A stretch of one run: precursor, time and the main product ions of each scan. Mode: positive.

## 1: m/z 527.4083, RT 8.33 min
strong (>30%): 518.888 524.360 524.862 525.362 527.402
medium (5-30%): 519.391 519.892 521.367 525.866
weak (<5%): 102.068 133.084 141.116 384.259 392.751 395.725 511.402 521.872 522.875

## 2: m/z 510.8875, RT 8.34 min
strong (>30%): 115.111 117.090 173.153 231.195 269.718 298.740 510.892
medium (5-30%): 174.154 175.133 214.154 233.172 241.198 270.218 272.196 289.235 405.322 507.867 508.365

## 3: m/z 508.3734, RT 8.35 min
strong (>30%): 133.085 173.151 496.875 497.378 499.354 499.856 505.390 505.889 506.392 508.368
medium (5-30%): 115.110 117.089 175.131 231.195 233.174 269.719 362.722 497.877

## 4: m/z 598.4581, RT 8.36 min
strong (>30%): 596.504 598.449
medium (5-30%): 117.088 157.121 181.150 233.179 261.705 291.226 407.306 417.342 455.239 579.484 589.939 590.442 590.945 592.413 595.418 596.424

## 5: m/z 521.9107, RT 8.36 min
strong (>30%): 173.153 510.890 511.392 513.370 513.869 519.403 519.905
medium (5-30%): 115.111 117.090 231.192 243.173 269.718 272.199 289.234 298.739 511.892 514.370 520.405

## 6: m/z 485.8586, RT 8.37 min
strong (>30%): 474.861 477.341 483.878 485.855
medium (5-30%): 102.069 133.083 177.110 195.136 221.139 340.214 348.724 351.197 351.698 475.365 475.853 477.840 478.342 483.377

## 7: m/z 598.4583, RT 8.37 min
strong (>30%): 589.938 590.440 598.450
medium (5-30%): 103.072 113.130 117.092 157.120 158.121 175.133 215.164 264.187 290.736 407.316 486.851 590.941 592.412 595.930 596.506

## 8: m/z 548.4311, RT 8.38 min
strong (>30%): 539.907 540.409 542.390
medium (5-30%): 100.087 115.112 117.090 173.154 231.194 232.192 242.200 252.193 289.234 329.258 481.880 540.916 541.427 545.298 546.417

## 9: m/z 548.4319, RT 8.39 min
strong (>30%): 539.911 540.416 548.425
medium (5-30%): 115.111 159.137 173.154 243.172 251.188 272.194 298.732 301.217 327.764 414.823 540.912 541.413 542.391 542.895 543.405

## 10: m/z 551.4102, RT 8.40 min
strong (>30%): 539.911 540.416 542.391 548.426 548.923 551.406
medium (5-30%): 115.075 117.088 173.154 214.152 231.194 385.790 535.442 540.914 541.419 542.892 543.390 549.425

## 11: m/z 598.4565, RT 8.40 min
strong (>30%): 590.437 598.450
medium (5-30%): 134.120 148.104 173.118 175.133 215.163 320.240 563.338 579.508 580.200 589.940 590.933 592.417 592.921 596.430 596.512 596.591

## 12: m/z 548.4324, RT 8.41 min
strong (>30%): 539.913 540.415 548.425
medium (5-30%): 115.111 173.151 231.195 233.175 269.718 298.736 540.916 541.413 542.389
weak (<5%): 117.089 174.154 175.131 214.153 243.178 542.891

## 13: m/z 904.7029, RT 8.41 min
strong (>30%): 904.694
medium (5-30%): 133.087 887.659 888.681
weak (<5%): 173.154 175.130 261.107 309.190 341.338 353.214 383.314 385.367 441.269 444.247 473.892 529.321 568.189 901.667

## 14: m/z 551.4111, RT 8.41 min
strong (>30%): 173.153 539.913 540.414 542.389 548.424 548.927 549.428 551.404
medium (5-30%): 115.110 117.091 214.156 231.195 233.174 298.738 540.917 541.411 542.893 543.395

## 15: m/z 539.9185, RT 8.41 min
strong (>30%): 117.091 173.152 214.154 231.195 269.718 298.743 539.911
medium (5-30%): 233.173 270.222 289.234 301.227 307.236 311.232 327.769 328.265 330.232 347.279 365.291

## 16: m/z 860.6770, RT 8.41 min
strong (>30%): 860.668
medium (5-30%): 227.199 843.635 844.637
weak (<5%): 97.100 115.108 128.146 167.171 175.131 214.158 232.178 267.178 328.275 365.284 400.947 741.445 845.648 858.646

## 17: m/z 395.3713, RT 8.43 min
strong (>30%): 393.297 395.365
medium (5-30%): 105.070 107.085 133.098 143.086 145.101 147.115 149.022 159.113 161.132 173.132 187.151 255.209 256.216 275.273 284.237 329.319

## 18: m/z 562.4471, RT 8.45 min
strong (>30%): 562.442
medium (5-30%): 115.115 173.152 542.878 550.378 550.874 551.377 552.897 553.927 554.433 555.434 558.898 559.376 559.385 559.890 560.359 560.869
weak (<5%): 191.181

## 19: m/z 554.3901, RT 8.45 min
strong (>30%): 542.890 550.903 551.405 551.907 554.385
medium (5-30%): 115.111 173.152 214.153 231.195 243.173 272.197 272.698 542.389 543.390 543.894 552.408
weak (<5%): 185.133 233.174

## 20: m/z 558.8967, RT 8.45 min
strong (>30%): 550.374 558.890
medium (5-30%): 105.068 173.152 231.187 251.161 255.163 280.183 285.015 347.269 349.254 416.652 550.873 551.377 553.927 554.424 555.916 556.417

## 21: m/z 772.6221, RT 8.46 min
strong (>30%): 772.613
medium (5-30%): 173.150 755.592 756.592
weak (<5%): 89.058 115.111 117.091 231.195 233.176 239.143 265.167 291.215 309.192 341.340 353.222 397.239 553.877 769.592

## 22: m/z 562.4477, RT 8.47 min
strong (>30%): 562.441
medium (5-30%): 115.110 173.154 231.196 540.415 550.381 550.879 551.378 551.874 553.927 554.429 554.932 555.441 559.389 559.891 560.382 560.857
weak (<5%): 342.274

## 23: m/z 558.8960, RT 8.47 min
strong (>30%): 550.375 558.888
medium (5-30%): 115.111 116.114 117.093 173.153 249.063 251.159 280.180 280.689 309.202 347.272 550.879 551.883 553.934 554.429 555.379 555.940

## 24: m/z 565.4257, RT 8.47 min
strong (>30%): 562.439 562.942 563.445 565.421
medium (5-30%): 115.110 117.089 173.155 175.131 214.150 231.197 301.219 539.903 553.926 554.426 554.929 555.434 561.869 562.869

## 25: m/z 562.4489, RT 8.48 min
strong (>30%): 562.442
medium (5-30%): 115.111 173.152 231.194 550.878 553.925 554.430 554.933 558.891 559.388 559.893 560.361
weak (<5%): 117.091 174.155 289.236 539.907 551.386 551.881

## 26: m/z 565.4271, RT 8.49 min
strong (>30%): 553.927 554.429 562.439 562.943 563.447 565.420
medium (5-30%): 173.156 231.194 330.746 347.281 540.411 542.379 542.877 554.931 561.869 562.369 562.874 563.388

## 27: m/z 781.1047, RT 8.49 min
strong (>30%): 115.112 117.091 173.152 175.127 231.194 233.176 777.566 778.570 779.578
medium (5-30%): 118.092 212.180 289.234 365.126 427.303 553.898 677.491 772.076 773.089

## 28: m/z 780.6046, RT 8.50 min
strong (>30%): 780.593
medium (5-30%): 115.110 117.092 173.153 231.195 233.178 291.219 777.571
weak (<5%): 159.137 175.130 255.237 277.149 298.733 349.253 553.896 659.482 772.076 772.577

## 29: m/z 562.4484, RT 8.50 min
strong (>30%): 562.441
medium (5-30%): 115.111 173.151 231.193 542.381 550.880 551.367 553.931 554.429 554.930 558.886 559.391 559.887 560.391
weak (<5%): 117.089 233.176 251.165 560.873

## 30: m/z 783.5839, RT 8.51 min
strong (>30%): 780.591 781.094 781.599 783.574
medium (5-30%): 115.074 115.110 117.091 173.153 175.133 231.192 233.176 289.241 349.257 780.517 780.729 780.912
weak (<5%): 375.338 553.869

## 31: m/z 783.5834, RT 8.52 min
strong (>30%): 780.594 781.096 781.596 783.573
medium (5-30%): 115.111 117.089 173.153 231.194 233.174
weak (<5%): 116.114 175.134 232.192 234.177 338.102 772.080 772.577 773.087 780.508

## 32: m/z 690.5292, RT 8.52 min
strong (>30%): 690.520
medium (5-30%): 101.097 159.102 173.153 205.119 231.189 241.201 282.259 351.177 359.225 549.484 553.378 601.447 670.539 671.774 686.568 687.570 688.582

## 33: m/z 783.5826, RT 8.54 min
strong (>30%): 780.594 781.096 781.596 783.574
medium (5-30%): 115.111 117.091 173.153 231.195 233.173 772.583
weak (<5%): 115.075 174.155 175.133 289.236 298.736 772.077 773.083 774.562

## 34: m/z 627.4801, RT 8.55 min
strong (>30%): 618.954 619.461 625.132 627.474
medium (5-30%): 173.153 175.130 232.182 233.176 291.222 353.227 357.220 553.380 621.429 624.139 624.507 624.789 624.940 625.450

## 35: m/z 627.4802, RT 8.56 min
strong (>30%): 619.459 627.472
medium (5-30%): 117.092 157.122 232.191 233.174 298.733 569.854 617.465 618.958 619.967 620.108 624.156 624.531 624.797 625.134 625.454 625.545

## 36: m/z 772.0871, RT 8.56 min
strong (>30%): 173.153 231.193 772.081
medium (5-30%): 115.071 115.112 117.088 175.131 232.199 233.173 250.203 269.719 289.233 291.214 298.738 327.762 347.280 385.805 769.553

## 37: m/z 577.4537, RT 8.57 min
strong (>30%): 568.934 577.449
medium (5-30%): 115.111 117.089 173.151 174.154 215.168 231.196 233.171 243.177 269.718 272.195 299.239 301.225 321.248 569.433 569.939 571.413

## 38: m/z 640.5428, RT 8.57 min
strong (>30%): 623.505 640.535
medium (5-30%): 117.088 133.084 173.152 177.110 214.157 231.192 233.174 234.176 243.177 291.219 297.312 371.230 372.240 535.444 624.516 637.465

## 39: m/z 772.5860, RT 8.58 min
strong (>30%): 173.152 772.583
medium (5-30%): 115.111 117.089 174.155 231.194 232.197 233.169 269.720 270.221 272.199 289.237 291.218 298.738 327.759 347.277 365.133 429.282

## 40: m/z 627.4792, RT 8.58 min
strong (>30%): 618.962 624.537 625.543 625.797 627.473
medium (5-30%): 115.115 157.121 173.150 186.135 290.724 291.210 298.738 319.753 376.271 619.463 624.798 624.939 625.458

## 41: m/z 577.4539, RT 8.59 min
strong (>30%): 568.933 569.433 577.446
medium (5-30%): 173.152 233.175 269.717 569.932 571.410
weak (<5%): 115.111 117.091 231.195 243.172 272.201 327.761 328.261 570.437 571.916 574.408

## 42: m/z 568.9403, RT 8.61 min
strong (>30%): 115.111 173.153 231.193 233.175 269.718 298.739 299.240 327.758 568.933
medium (5-30%): 175.132 214.155 241.199 243.172 270.221 272.194 289.236 405.317 481.366

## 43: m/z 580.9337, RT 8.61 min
strong (>30%): 173.152 569.433 571.408 571.912 577.447 577.947 578.449 580.927
medium (5-30%): 115.111 117.089 214.153 231.193 233.173 243.172 269.718 568.929 569.936 578.951

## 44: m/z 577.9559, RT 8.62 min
strong (>30%): 568.933 569.435 577.949
medium (5-30%): 115.111 117.090 173.152 175.132 231.193 233.174 269.717 298.739 569.935 570.436 571.410 571.911
weak (<5%): 174.157 327.760 356.781

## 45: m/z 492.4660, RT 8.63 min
strong (>30%): 447.404 492.460
medium (5-30%): 111.075 133.084 151.095 195.122 209.147 215.106 221.126 244.122 274.916 342.342 403.380 448.407 449.415 450.416 462.380 489.364

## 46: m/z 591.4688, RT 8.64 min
strong (>30%): 591.462
medium (5-30%): 115.112 117.090 173.152 231.190 579.891 582.950 583.451 587.765 587.908 588.091 588.413 588.911 589.409
weak (<5%): 583.014 583.957 584.459 589.366

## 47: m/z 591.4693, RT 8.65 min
strong (>30%): 591.463
medium (5-30%): 173.152 582.949 583.452 588.414 588.916 589.391
weak (<5%): 115.111 159.137 231.194 249.061 463.368 568.934 569.936 579.395 580.389 583.948 587.906

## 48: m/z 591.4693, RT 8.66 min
strong (>30%): 591.463
medium (5-30%): 115.110 173.153 231.195 582.948 583.452 587.912 588.409 588.914 589.409
weak (<5%): 117.090 568.931 569.437 579.899 580.401 580.898 583.947 589.912

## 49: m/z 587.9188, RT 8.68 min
strong (>30%): 587.913
medium (5-30%): 117.090 173.153 233.176 289.237 338.226 347.283 568.933 569.432 579.399 579.901 580.906 582.948 583.451 584.405 586.104
weak (<5%): 580.398 584.907

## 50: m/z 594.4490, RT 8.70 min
strong (>30%): 591.463 591.963 592.464 594.444
medium (5-30%): 115.110 117.091 173.152 227.199 231.194 568.931 569.938 571.418 582.948 583.451 584.453 590.892 591.395 591.895

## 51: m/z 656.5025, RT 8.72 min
strong (>30%): 656.494
medium (5-30%): 99.081 117.091 157.120 175.129 215.167 233.171 260.141 337.101 339.286 339.312 357.302 582.911 647.983 648.482 653.954 654.460 654.964

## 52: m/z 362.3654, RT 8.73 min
strong (>30%): 105.032 163.073
medium (5-30%): 106.031 107.968 135.105 164.078 208.917 243.101

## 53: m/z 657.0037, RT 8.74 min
strong (>30%): 656.997
medium (5-30%): 99.079 157.122 158.123 244.147 264.194 371.229 582.906 583.418 589.406 645.802 647.976 648.477 648.989 650.460 650.949 654.541 655.411

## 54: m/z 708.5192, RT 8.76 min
strong (>30%): 327.077 365.135 383.137 439.200 495.264 663.456 708.510
medium (5-30%): 175.134 233.169 366.144 384.143 440.204 496.270 540.420 608.389 664.453 665.458 706.157

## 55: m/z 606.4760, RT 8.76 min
strong (>30%): 115.109 173.151 175.132 231.196 233.174 298.746 597.948 598.457 598.954 600.429 600.941
medium (5-30%): 99.081 117.091 174.155 241.201 254.132 261.200 604.514

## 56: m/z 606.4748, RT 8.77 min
strong (>30%): 606.469
medium (5-30%): 231.195 233.173 269.713 597.955 598.458 598.957 600.437
weak (<5%): 115.110 117.089 173.152 241.200 251.183 289.235 291.220 405.322 599.464 600.934

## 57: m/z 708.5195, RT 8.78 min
strong (>30%): 327.076 365.132 383.140 439.201 440.207 495.266 663.453 664.455 708.511
medium (5-30%): 175.130 251.045 307.118 328.080 366.141 384.145 496.264 607.385 665.463

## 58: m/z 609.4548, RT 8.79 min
strong (>30%): 606.468 606.969 607.470 609.447
medium (5-30%): 115.111 117.090 173.153 231.192 233.174 269.719 298.739 356.777 597.953 598.458 598.958 600.432 600.932
weak (<5%): 359.255

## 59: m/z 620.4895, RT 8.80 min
strong (>30%): 617.801 620.484
medium (5-30%): 117.092 157.123 173.152 185.118 231.192 233.174 249.207 269.720 301.717 321.255 327.756 617.455 617.936 618.143 618.455 618.501

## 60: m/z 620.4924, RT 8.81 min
strong (>30%): 115.113 117.091 173.153 175.132 233.175 269.715 291.213 356.786 388.278 608.917 611.967 616.926 617.437 617.464 617.799 617.935 618.128 618.472

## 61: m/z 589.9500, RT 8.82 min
strong (>30%): 115.110 117.091 173.153 175.133 231.194 233.174 289.234 291.214 587.750 588.085
medium (5-30%): 232.193 349.265 407.300 465.339 582.074 582.418 586.759 588.417

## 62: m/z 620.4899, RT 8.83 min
strong (>30%): 620.484
medium (5-30%): 173.151 611.971 612.467 616.931 617.429 617.933
weak (<5%): 115.111 117.090 175.133 231.193 269.720 298.737 347.278 598.452 617.815 618.439 618.918

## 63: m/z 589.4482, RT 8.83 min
strong (>30%): 115.112 117.091 173.152 175.132 231.195 233.174 291.217 587.753
medium (5-30%): 174.153 176.136 234.176 330.237 349.257 407.298 580.755 581.099 582.073 586.437

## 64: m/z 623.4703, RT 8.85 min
strong (>30%): 620.484 620.984 621.486 623.466
medium (5-30%): 115.111 173.151 231.194 597.956 598.455 612.472 619.917 620.411 620.911
weak (<5%): 611.967 612.976 617.466 618.132 619.459

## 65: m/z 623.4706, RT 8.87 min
strong (>30%): 620.485 620.987 621.486 623.464
medium (5-30%): 115.111 173.154 611.972 612.472 619.115 619.909 620.413
weak (<5%): 117.090 233.174 289.236 597.959 612.973 617.805 620.913

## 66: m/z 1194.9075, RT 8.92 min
strong (>30%): 1194.903
medium (5-30%): 1177.870
weak (<5%): 115.112 117.091 175.129 190.122 210.083 302.214 611.424 612.425 696.690 820.034 1178.891 1193.379

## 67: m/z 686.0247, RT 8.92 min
strong (>30%): 611.919 686.018
medium (5-30%): 157.117 295.192 380.766 611.430 612.927 621.419 627.398 675.475 677.000 677.499 678.006 683.386 683.505 683.883 683.998 684.486

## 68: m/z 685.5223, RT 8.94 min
strong (>30%): 685.513
medium (5-30%): 99.083 157.121 158.124 173.153 196.153 349.252 611.420 611.926 628.390 676.452 677.003 677.502 681.529 682.894 683.167 683.399 683.983

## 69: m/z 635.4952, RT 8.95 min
strong (>30%): 635.488
medium (5-30%): 117.091 173.153 175.131 231.191 233.171 236.250 356.781 360.935 395.366 501.889 583.464 597.955 626.979 627.481 629.450 631.124 632.453

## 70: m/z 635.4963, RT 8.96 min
strong (>30%): 635.490
medium (5-30%): 115.112 117.087 173.151 199.132 299.246 327.761 626.977 627.482 632.483
weak (<5%): 159.141 200.132 212.178 231.194 261.207 269.733 628.471 632.526

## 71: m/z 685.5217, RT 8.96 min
strong (>30%): 685.515
medium (5-30%): 157.120 233.174 290.733 309.275 371.238 489.302 561.443 611.925 612.444 677.015 682.017 682.380 682.512 682.545 682.986 683.175 683.499

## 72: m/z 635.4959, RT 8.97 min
strong (>30%): 635.489
medium (5-30%): 115.111 173.152 626.977 627.478
weak (<5%): 199.128 231.193 233.171 269.715 298.741 327.760 337.100 356.778 385.813 627.979 628.474 629.453 629.954

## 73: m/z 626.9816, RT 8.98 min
strong (>30%): 173.153 269.718 298.739 619.121 619.454 623.809 624.793 625.131 625.462 626.978
medium (5-30%): 117.089 231.195 327.756 328.261 617.796 619.787 620.116 623.472

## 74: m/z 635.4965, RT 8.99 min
strong (>30%): 635.489
medium (5-30%): 115.111 117.091 173.153 626.974 627.478
weak (<5%): 175.132 231.194 233.174 269.718 289.239 298.743 356.782 387.271 627.977 629.458 629.953 630.453

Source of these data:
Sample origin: Homo sapiens
Mass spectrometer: maXis
Material: skin swab
Study: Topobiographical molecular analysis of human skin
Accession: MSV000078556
